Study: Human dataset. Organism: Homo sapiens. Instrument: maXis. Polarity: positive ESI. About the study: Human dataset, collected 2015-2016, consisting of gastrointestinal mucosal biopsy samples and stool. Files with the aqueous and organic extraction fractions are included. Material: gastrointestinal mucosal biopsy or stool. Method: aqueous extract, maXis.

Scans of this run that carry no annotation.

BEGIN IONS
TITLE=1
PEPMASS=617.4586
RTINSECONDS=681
617.4597 100
558.0112 5
557.1611 2
540.0079 7
477.9933 3
475.9962 2
455.9857 3
411.9874 2
393.9707 3
267.9530 2
END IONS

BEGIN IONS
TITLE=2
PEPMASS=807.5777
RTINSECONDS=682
807.5762 100
491.2490 3
477.2828 3
476.2951 6
475.2747 4
302.2696 4
239.9502 4
213.2210 4
184.0761 3
138.0524 3
END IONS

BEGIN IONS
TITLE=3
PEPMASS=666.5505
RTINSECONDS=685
624.0091 9
623.0334 19
622.0300 100
541.0272 9
540.0048 8
358.1565 9
306.0990 7
223.1090 7
146.1257 11
145.1219 25
END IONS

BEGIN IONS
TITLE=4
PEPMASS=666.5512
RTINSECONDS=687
623.0361 16
622.0255 100
540.0012 11
518.2521 7
380.1320 7
321.2417 7
176.1323 7
169.0246 9
145.1232 10
81.1038 7
END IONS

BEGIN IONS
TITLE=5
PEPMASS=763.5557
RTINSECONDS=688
763.5525 100
760.6010 2
496.1786 2
479.2505 2
476.2783 2
358.1820 2
311.2577 2
239.9476 2
185.0761 2
184.0736 12
END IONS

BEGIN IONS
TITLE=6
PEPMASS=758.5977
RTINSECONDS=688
758.5992 21
301.2743 19
265.1645 27
257.2475 44
213.2236 21
184.0736 100
177.1145 29
169.1965 51
133.0849 27
117.0929 21
END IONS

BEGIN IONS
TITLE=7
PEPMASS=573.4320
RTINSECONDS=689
573.4323 100
526.7075 1
525.2715 1
461.9824 1
348.1816 1
319.2027 1
273.1303 1
261.1267 1
218.9276 1
187.0382 1
END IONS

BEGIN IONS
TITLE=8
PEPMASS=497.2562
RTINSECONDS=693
497.2544 100
466.2397 13
465.2327 63
367.3086 10
341.3001 16
294.9714 10
268.9234 10
246.9129 14
156.9610 48
124.9347 15
END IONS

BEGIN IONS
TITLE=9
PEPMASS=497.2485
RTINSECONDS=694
497.2501 100
466.2204 23
465.2212 43
463.1966 8
341.2888 11
308.9718 9
212.9809 11
156.9598 46
124.9365 11
112.9962 15
END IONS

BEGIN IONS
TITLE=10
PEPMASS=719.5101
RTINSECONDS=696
719.5106 100
449.3739 1
363.2898 1
300.9977 2
287.2333 2
286.9770 1
282.9849 2
257.2394 1
184.0677 3
117.0864 2
END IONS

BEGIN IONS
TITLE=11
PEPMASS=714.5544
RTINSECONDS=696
302.2753 33
301.2670 48
257.2403 42
221.1351 59
213.2169 100
175.1306 52
169.1919 89
133.0847 47
117.0880 40
113.1303 29
END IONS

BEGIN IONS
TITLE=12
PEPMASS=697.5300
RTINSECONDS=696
497.2482 19
301.2642 39
213.2151 24
177.1071 27
175.1289 17
170.1959 19
169.1912 100
117.0847 31
113.1313 20
99.1144 18
END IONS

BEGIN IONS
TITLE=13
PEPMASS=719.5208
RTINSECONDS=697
719.5201 100
363.2478 1
301.0028 1
268.9720 1
261.9538 1
258.2447 2
213.2236 1
184.0715 3
177.1162 1
117.0980 1
END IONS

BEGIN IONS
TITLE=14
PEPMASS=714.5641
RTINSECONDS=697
447.3701 29
301.2695 100
257.2436 70
213.2164 75
177.1088 58
175.1317 30
170.1934 28
169.1923 43
133.0858 40
117.0890 51
END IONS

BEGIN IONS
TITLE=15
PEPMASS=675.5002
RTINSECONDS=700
675.5026 100
618.2883 2
445.9774 2
405.3554 3
341.3018 4
329.2008 2
321.2308 2
189.1454 2
184.0702 2
162.1238 2
END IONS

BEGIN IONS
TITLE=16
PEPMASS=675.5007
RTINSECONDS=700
675.5001 100
485.0565 2
475.2805 2
453.2226 2
316.1577 2
266.1159 1
184.0676 2
173.9597 1
158.9980 2
131.0653 1
END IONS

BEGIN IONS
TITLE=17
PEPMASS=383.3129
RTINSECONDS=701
383.3088 100
381.3032 13
360.2357 17
333.1436 9
296.3360 13
283.2482 10
191.0693 11
171.0134 9
121.0903 10
113.9604 10
END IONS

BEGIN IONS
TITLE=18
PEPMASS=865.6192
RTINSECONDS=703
865.6196 100
535.4170 2
527.2266 3
509.2176 3
431.2502 3
351.0730 3
341.2995 6
258.9647 3
170.0242 3
169.0235 4
END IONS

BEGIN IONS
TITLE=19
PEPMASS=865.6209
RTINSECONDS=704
865.6219 100
628.7365 4
573.1904 4
527.2318 4
509.2390 5
457.2572 5
431.2639 4
343.3430 4
342.2990 5
341.3036 6
END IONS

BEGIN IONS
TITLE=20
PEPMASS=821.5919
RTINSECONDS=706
821.5934 100
497.2728 3
491.2223 2
439.2318 3
406.3323 2
338.3425 2
310.1584 2
302.2709 3
214.2264 5
144.0760 2
END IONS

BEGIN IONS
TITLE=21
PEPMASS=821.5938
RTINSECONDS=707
821.5948 100
818.6400 2
742.1302 2
497.2636 4
495.1733 2
345.2613 2
323.2160 2
240.9488 2
204.0811 2
169.1958 2
END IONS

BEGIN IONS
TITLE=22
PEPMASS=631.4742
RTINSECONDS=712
631.4739 100
621.4507 1
359.7405 1
354.2908 1
351.2558 1
349.2355 1
323.2441 2
321.2410 2
168.1108 1
131.9612 1
END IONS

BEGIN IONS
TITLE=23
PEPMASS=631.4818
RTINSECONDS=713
631.4830 100
610.3885 1
357.2365 1
354.1998 1
351.2654 1
342.2800 1
327.2207 1
214.2309 1
176.0076 1
170.1935 1
END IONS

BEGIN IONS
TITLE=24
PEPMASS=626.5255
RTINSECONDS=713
624.0434 44
623.0418 100
542.0207 12
541.0120 15
301.2808 35
257.2509 12
213.2213 52
169.1978 40
113.1356 12
111.1226 14
END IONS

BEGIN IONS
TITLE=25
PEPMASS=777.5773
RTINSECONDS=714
777.5775 100
497.2542 1
478.0138 2
475.2924 1
309.0153 1
214.2222 1
213.2247 2
184.0746 2
133.0859 1
117.0971 1
END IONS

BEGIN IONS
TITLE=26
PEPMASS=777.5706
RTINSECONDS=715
777.5710 100
497.2728 2
338.1743 1
301.2672 1
286.9897 1
214.2224 1
213.2230 1
184.0742 2
180.9346 1
117.0897 2
END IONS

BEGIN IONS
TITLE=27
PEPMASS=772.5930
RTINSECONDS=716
301.2645 100
257.2379 59
221.1347 46
213.2162 100
184.0678 39
177.1061 33
175.1275 34
169.1914 68
133.0814 44
117.0856 40
END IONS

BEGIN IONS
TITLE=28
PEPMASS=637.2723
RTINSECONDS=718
637.2715 36
582.2161 45
581.2134 100
526.1586 15
525.1519 53
469.0918 15
393.0662 46
337.0067 55
239.0346 14
147.1088 19
END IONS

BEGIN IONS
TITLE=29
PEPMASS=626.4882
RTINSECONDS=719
624.0031 44
623.0010 100
622.0153 11
558.9971 11
540.9853 17
478.9657 9
477.9622 9
415.9529 8
351.2374 8
213.2168 8
END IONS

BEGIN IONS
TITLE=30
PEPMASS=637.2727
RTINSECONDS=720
637.2716 25
582.2166 34
581.2136 100
526.1573 13
525.1523 59
394.0723 10
393.0673 49
337.0052 45
239.0353 11
147.1077 10
END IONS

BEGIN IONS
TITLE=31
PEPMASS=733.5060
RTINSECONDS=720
733.5053 100
730.5750 1
682.0539 2
513.1391 1
459.2590 2
237.0285 2
184.0660 16
183.1484 1
149.1229 1
119.0913 2
END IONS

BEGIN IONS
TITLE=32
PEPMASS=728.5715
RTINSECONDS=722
404.3346 18
403.3324 23
345.2917 36
301.2632 29
257.2407 100
213.2173 26
184.0685 18
177.1058 36
169.1914 40
131.1006 22
END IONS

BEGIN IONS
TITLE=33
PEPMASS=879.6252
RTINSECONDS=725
879.6241 100
877.0847 2
492.1989 3
483.9957 2
353.9157 2
283.9977 4
257.2467 3
227.9417 2
204.0852 3
177.1074 3
END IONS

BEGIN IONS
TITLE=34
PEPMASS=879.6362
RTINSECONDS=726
879.6345 100
876.9160 2
488.8373 2
475.2779 2
285.2689 2
257.2425 2
222.1448 2
162.1237 2
139.9402 2
133.0939 2
END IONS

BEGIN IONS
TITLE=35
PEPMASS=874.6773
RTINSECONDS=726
301.2739 26
265.1613 36
257.2471 100
177.1086 64
175.1281 36
169.1972 60
169.0268 52
161.1180 38
117.0889 27
113.1342 27
END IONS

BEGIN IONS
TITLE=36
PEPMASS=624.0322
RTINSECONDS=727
624.0320 4
622.0280 100
558.0173 4
540.0057 16
477.9891 7
475.9936 4
393.9696 3
END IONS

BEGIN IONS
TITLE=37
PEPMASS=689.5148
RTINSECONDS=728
689.5146 100
639.1061 2
587.2286 2
475.9283 2
351.2704 2
345.2314 2
336.1801 2
327.2382 3
313.1185 2
302.2687 3
END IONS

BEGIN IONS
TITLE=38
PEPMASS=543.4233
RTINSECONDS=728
543.4227 100
541.5466 3
461.1236 3
431.2369 3
370.9790 3
284.2997 3
245.1261 4
210.9371 3
184.0730 3
163.9793 3
END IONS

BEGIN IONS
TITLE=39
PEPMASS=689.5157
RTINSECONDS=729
689.5157 100
612.5878 1
601.0272 1
509.2406 1
481.1158 1
478.4251 1
366.4445 1
302.1471 1
234.1842 1
90.9810 1
END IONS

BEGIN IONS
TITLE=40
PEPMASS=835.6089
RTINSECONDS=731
835.6091 100
393.8482 2
382.8490 2
301.2740 2
260.9574 2
225.9922 2
215.2313 3
184.0738 2
169.1917 2
127.1489 2
END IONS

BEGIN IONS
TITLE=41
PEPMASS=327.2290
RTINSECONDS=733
327.2273 100
312.2361 15
276.9572 16
263.8870 20
255.1574 14
245.8821 25
217.8815 20
170.0311 14
167.1404 16
94.9849 17
END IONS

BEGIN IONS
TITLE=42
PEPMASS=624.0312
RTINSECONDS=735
624.0338 4
622.0290 100
558.0148 6
540.0051 17
477.9893 7
475.9928 4
455.9884 4
415.9732 3
393.9698 4
END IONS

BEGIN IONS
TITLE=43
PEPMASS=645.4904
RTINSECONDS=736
645.4922 100
605.1677 3
535.5031 3
512.7057 4
327.2328 5
310.1538 5
258.2631 5
211.1495 3
198.1628 3
190.0133 3
END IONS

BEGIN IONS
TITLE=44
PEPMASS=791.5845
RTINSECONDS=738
791.5834 100
719.0452 2
606.5585 5
605.5703 2
605.5279 9
330.3130 2
267.2642 2
185.0760 3
184.0735 16
132.9955 2
END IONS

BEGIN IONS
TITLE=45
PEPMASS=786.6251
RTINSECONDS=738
786.6288 15
301.2760 12
258.2522 14
257.2462 48
219.1535 14
213.2208 12
185.0741 15
184.0728 100
177.1120 13
169.1946 19
END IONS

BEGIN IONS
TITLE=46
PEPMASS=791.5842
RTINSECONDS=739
791.5834 100
606.5573 3
605.5562 3
509.2117 1
459.2798 2
353.1654 1
282.9912 2
184.0743 10
155.0098 2
117.0914 2
END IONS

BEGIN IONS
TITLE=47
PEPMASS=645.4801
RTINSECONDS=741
645.4804 100
591.1224 1
521.5159 1
406.0139 1
392.9790 1
379.2697 1
299.1234 1
249.8504 1
155.1220 1
113.0015 1
END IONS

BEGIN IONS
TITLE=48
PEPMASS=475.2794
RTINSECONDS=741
457.2512 20
443.2618 16
364.1714 22
363.1609 63
342.2953 19
341.2990 29
309.1176 16
308.1029 30
307.1039 51
251.0414 100
END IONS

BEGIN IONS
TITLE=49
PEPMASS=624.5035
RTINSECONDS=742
622.0191 100
558.0059 5
540.9967 4
539.9969 15
477.9828 7
475.9879 4
455.9753 4
415.9653 3
393.9625 4
331.9492 4
END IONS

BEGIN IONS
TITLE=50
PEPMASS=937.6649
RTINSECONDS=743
937.6618 100
933.7248 3
775.0264 4
685.4769 3
492.3969 3
482.2738 3
461.3433 3
257.2505 6
204.0824 6
169.1867 3
END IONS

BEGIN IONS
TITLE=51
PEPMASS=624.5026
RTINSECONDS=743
622.0195 100
558.0081 7
541.0012 3
539.9986 19
477.9827 9
475.9842 5
455.9784 4
393.9676 5
331.9515 4
END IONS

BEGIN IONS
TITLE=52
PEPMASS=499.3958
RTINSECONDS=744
499.3956 100
497.2814 11
495.4833 2
465.2361 3
441.2085 3
308.9434 2
285.9680 2
185.0714 2
184.0694 3
140.0697 2
END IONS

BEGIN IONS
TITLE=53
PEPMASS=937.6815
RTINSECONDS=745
937.6808 100
933.7552 4
490.2760 4
464.7463 4
431.7491 4
324.2212 4
284.8430 4
221.1448 6
204.0887 13
177.1074 5
END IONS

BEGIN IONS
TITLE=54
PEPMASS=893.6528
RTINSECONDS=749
893.6515 100
497.3967 2
459.2873 4
439.3094 2
341.3105 2
302.2692 2
296.2951 2
257.2439 4
169.0243 2
133.0898 2
END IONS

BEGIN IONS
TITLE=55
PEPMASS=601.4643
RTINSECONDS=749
601.4637 100
452.3769 2
328.9305 3
315.1832 2
313.2699 2
301.1323 3
177.1307 2
161.1308 2
131.0904 3
129.0930 2
END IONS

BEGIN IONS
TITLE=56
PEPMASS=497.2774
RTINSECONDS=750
497.2720 100
465.2356 11
442.2168 13
441.2168 31
421.8525 11
263.0349 11
208.9269 11
171.0332 11
169.0281 26
151.0346 11
END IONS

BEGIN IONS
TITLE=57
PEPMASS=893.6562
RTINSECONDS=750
893.6603 100
887.7991 2
820.6863 2
459.2922 2
447.3839 2
341.3925 2
329.3150 2
257.2565 2
242.2596 2
213.2197 2
END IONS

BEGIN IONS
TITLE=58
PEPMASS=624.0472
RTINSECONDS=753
622.0425 100
558.0289 7
541.0156 4
540.0177 15
478.0017 8
476.0034 4
455.9969 5
413.9869 4
393.9794 5
331.9631 5
END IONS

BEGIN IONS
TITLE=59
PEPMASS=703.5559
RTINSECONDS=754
703.5560 100
517.1561 2
395.2654 2
356.2269 2
340.2234 3
339.2990 4
339.2137 3
338.1877 5
185.0929 2
184.0793 17
END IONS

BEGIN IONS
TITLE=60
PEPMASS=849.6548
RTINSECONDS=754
849.6553 100
661.6430 2
519.2805 4
497.2756 2
301.0318 2
285.2977 3
258.2651 2
257.2500 4
190.1344 2
177.1223 2
END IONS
